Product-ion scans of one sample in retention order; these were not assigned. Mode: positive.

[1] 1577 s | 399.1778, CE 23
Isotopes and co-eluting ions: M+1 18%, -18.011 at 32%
	62.0698; 1.9
	228.9591; 2.0
	229.0607; 1.7
	264.9019; 1.8
	288.0500; 1.6
	399.1776; 100.0

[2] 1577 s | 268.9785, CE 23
	53.3364; 57.2
	66.4230; 58.0
	116.6506; 50.4
	153.8990; 59.0
	161.3286; 60.3
	182.5968; 50.2
	197.1827; 58.2
	202.0658; 100.0

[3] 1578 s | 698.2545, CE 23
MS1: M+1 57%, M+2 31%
	94.9446; 52.2
	114.8710; 52.0
	202.0657; 100.0
	208.0267; 59.0
	228.9637; 78.5
	235.1620; 56.5
	247.7439; 54.4
	272.2809; 55.9
	280.0532; 58.3
	341.2588; 64.3
	359.0261; 61.2
	485.9108; 58.3

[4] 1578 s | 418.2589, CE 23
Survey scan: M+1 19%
	88.9784; 57.8
	107.9799; 46.8
	191.1836; 48.2
	194.0322; 49.1
	202.0889; 100.0
	224.2540; 52.2
	228.9593; 85.5
	228.9715; 81.1
	240.7976; 49.4
	345.1033; 62.1

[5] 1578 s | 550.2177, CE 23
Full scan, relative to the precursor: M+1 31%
	247.9969; 84.0
	393.2602; 85.9
	393.2969; 82.9
	455.9777; 100.0

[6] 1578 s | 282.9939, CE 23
	103.0924; 46.7
	130.9013; 53.6
	202.0889; 100.0
	227.0828; 47.2

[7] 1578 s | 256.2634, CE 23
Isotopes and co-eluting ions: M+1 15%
	256.1848; 0.9
	256.2635; 100.0

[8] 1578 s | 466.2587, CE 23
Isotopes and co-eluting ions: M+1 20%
	53.0091; 65.9
	72.2359; 62.2
	106.4381; 70.1
	150.7261; 56.8
	179.0340; 54.8
	192.3746; 59.7
	198.5746; 60.6
	228.9646; 100.0
	326.4865; 62.0

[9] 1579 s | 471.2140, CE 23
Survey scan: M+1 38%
	73.9580; 9.8
	120.1176; 9.8
	120.9169; 10.2
	228.9706; 14.7
	257.8122; 9.9
	277.8617; 10.7
	338.0147; 10.8
	430.7572; 11.0
	460.8294; 9.0
	471.2147; 100.0

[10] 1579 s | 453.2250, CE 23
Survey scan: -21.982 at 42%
	119.8470; 16.0
	202.0513; 13.5
	202.0658; 30.6
	202.0891; 24.2
	304.0139; 14.3
	357.0596; 16.5
	414.4463; 14.3
	453.2247; 100.0

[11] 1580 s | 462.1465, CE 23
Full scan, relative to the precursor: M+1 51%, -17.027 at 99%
	59.9576; 53.3
	67.8873; 63.7
	67.9842; 54.8
	101.8773; 66.5
	120.1626; 64.4
	129.0524; 59.2
	166.9881; 62.1
	202.0889; 100.0
	259.3138; 55.8
	345.7755; 53.9
	427.1755; 64.3
	445.8296; 62.0

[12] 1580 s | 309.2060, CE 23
	52.2752; 94.9
	63.4128; 84.6
	88.6976; 100.0
	141.0597; 93.4
	212.3793; 94.2
	255.2395; 89.2
	255.7448; 95.5

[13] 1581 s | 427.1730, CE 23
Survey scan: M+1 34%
	60.0421; 10.1
	67.0876; 8.1
	72.9493; 8.1
	92.9544; 9.6
	97.0391; 9.1
	120.1086; 9.9
	216.9665; 8.4
	228.9687; 12.0
	347.3818; 9.1
	427.1717; 100.0

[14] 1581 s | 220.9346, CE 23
	90.9767; 100.0
	106.0334; 31.8
	165.0542; 53.8
	202.0658; 49.7
	202.0890; 65.7

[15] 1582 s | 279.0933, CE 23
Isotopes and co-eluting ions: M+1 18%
	86.8884; 4.7
	128.8484; 4.8
	228.9715; 12.4
	279.0935; 100.0

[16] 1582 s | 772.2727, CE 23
	80.9479; 53.9
	141.1645; 44.2
	228.9651; 100.0
	239.0954; 56.6
	302.2382; 53.2
	332.8539; 46.9
	389.8846; 55.3
	408.2045; 49.8
	434.4465; 46.6
	668.0770; 53.2

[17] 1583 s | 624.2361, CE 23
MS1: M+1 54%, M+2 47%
	75.9520; 54.4
	111.9444; 61.1
	228.9665; 100.0
	260.1339; 56.5
	577.8476; 65.0

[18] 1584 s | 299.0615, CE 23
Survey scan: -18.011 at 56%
	85.9950; 19.5
	87.9818; 15.8
	97.9848; 16.2
	107.0594; 16.9
	143.0100; 20.9
	177.8900; 19.7
	177.9784; 20.3
	181.8792; 17.7
	225.1272; 100.0
	299.0614; 20.2

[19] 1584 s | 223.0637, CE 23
	54.0208; 11.6
	153.1981; 13.2
	217.1315; 10.3
	223.0634; 100.0

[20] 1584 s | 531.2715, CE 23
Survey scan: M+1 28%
	70.8995; 6.8
	122.9477; 6.6
	130.0998; 7.2
	228.9686; 15.2
	236.9939; 7.5
	375.7358; 6.9
	420.7871; 6.5
	426.3457; 6.9
	457.5201; 7.9
	457.8935; 6.5
	518.2814; 7.1
	522.3314; 6.8
	531.2713; 100.0

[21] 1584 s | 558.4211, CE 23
	228.9673; 100.0
	270.8912; 67.7
	323.8128; 70.8
	502.1639; 74.7
	520.0155; 66.2

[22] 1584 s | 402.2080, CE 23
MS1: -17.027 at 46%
	93.4046; 93.8
	106.2181; 78.9
	119.0666; 81.1
	122.4892; 81.7
	122.8097; 80.6
	129.7854; 82.9
	154.6648; 92.0
	166.4122; 81.1
	374.9235; 79.8
	384.5065; 100.0

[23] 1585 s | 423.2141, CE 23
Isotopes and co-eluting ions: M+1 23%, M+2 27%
	79.0598; 2.2
	169.9523; 2.1
	202.0775; 16.0
	203.0837; 2.2
	228.9619; 5.8
	332.1885; 2.1
	423.2143; 100.0

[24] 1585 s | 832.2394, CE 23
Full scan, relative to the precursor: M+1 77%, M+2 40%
	113.9741; 8.3
	119.0602; 6.9
	221.0845; 12.2
	228.9716; 12.1
	239.0956; 8.6
	281.0509; 17.1
	299.0620; 31.8
	319.8290; 8.3
	355.0703; 100.0
	359.0280; 11.5
	415.0372; 14.7
	429.0880; 16.4
	500.8123; 8.4
	503.1093; 11.5

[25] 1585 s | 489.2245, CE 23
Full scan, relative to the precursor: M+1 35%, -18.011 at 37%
	58.9024; 1.9
	134.1666; 2.1
	228.9664; 3.2
	442.3371; 1.9
	489.2252; 100.0

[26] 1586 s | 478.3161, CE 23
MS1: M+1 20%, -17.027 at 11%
	68.0724; 93.6
	77.9070; 84.8
	183.0090; 85.1
	228.9597; 87.5
	345.3497; 89.2
	360.7502; 91.7
	373.7014; 81.8
	385.0224; 100.0

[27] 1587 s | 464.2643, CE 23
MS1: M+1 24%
	82.0504; 13.8
	202.0775; 100.0
	203.0822; 25.7
	335.3344; 14.1

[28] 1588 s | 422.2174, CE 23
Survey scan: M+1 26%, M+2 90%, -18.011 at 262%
	52.8785; 79.9
	58.7634; 78.5
	60.2915; 70.3
	60.8377; 81.6
	91.2362; 72.7
	104.2936; 88.0
	133.7870; 77.2
	228.9680; 100.0
	262.7912; 85.4
	293.5121; 82.9
	299.4292; 77.7
	361.2007; 79.8

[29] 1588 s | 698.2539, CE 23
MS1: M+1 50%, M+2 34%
	98.0882; 63.4
	137.8428; 67.5
	159.1928; 65.2
	228.9695; 100.0
	295.1041; 97.4
	465.8961; 65.7
	610.7084; 74.6

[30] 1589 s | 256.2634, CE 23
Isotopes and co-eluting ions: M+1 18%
	256.2632; 100.0

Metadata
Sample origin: Homo sapiens
Acquired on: Thermo Orbitrap Exploris 240
Treatment: mock infection
Time: 72 hours post infection
Strain: HFF-hTERT fibroblasts
Material: cultured fibroblast cells
Sample: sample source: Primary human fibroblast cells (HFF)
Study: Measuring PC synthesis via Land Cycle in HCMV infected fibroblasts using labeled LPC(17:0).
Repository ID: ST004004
